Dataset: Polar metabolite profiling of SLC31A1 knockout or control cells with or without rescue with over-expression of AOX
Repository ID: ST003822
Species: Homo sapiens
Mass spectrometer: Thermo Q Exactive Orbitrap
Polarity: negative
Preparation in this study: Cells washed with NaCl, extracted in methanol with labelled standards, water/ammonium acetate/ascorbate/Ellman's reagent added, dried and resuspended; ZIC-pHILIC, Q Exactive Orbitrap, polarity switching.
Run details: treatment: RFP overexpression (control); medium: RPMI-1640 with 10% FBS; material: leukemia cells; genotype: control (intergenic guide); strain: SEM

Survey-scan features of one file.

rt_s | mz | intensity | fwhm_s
698 | 231.051 | 1.2e5 | 18
698 | 269.015 | 1.1e5 | 26
698 | 328.980 | 1.1e5 | 10
698 | 164.036 | 6.8e4 | 6
699 | 272.041 | 8.8e4 | 11
700 | 308.979 | 2.0e5 | 20
700 | 187.025 | 1.6e5 | 26
700 | 257.982 | 1.4e5 | 3
700 | 87.045 | 1.1e5 | 54
700 | 306.998 | 1.1e5 | 11
700 | 138.002 | 7.2e4 | 17
700 | 209.976 | 6.9e4 | 9
700 | 169.087 | 6.6e4 | 14
701 | 443.020 | 9.9e4 | 5
701 | 96.960 | 1.4e6 | 9
701 | 293.052 | 4.7e5 | 19
701 | 151.994 | 2.2e5 | 87
701 | 142.015 | 1.8e5 | 20
701 | 78.959 | 1.1e5 | 17
701 | 611.114 | 1.0e5 | 14
701 | 216.909 | 1.0e5 | 6
701 | 261.073 | 9.5e4 | 14
701 | 304.982 | 8.2e4 | 8
701 | 101.061 | 7.9e4 | 21
701 | 426.098 | 7.7e4 | 32
701 | 194.928 | 7.2e4 | 6
701 | 208.938 | 7.0e4 | 9
703 | 154.014 | 1.2e6 | 18
703 | 313.005 | 6.9e5 | 49
703 | 217.036 | 6.6e5 | 17
703 | 513.091 | 5.5e5 | 17
703 | 365.037 | 3.0e5 | 18
703 | 186.005 | 2.8e5 | 15
703 | 512.095 | 1.6e5 | 12
703 | 483.965 | 1.5e5 | 11
703 | 129.092 | 1.0e5 | 23
703 | 247.058 | 6.6e4 | 8
704 | 251.962 | 1.4e5 | 17
704 | 124.017 | 2.7e5 | 15
704 | 123.009 | 1.8e5 | 66
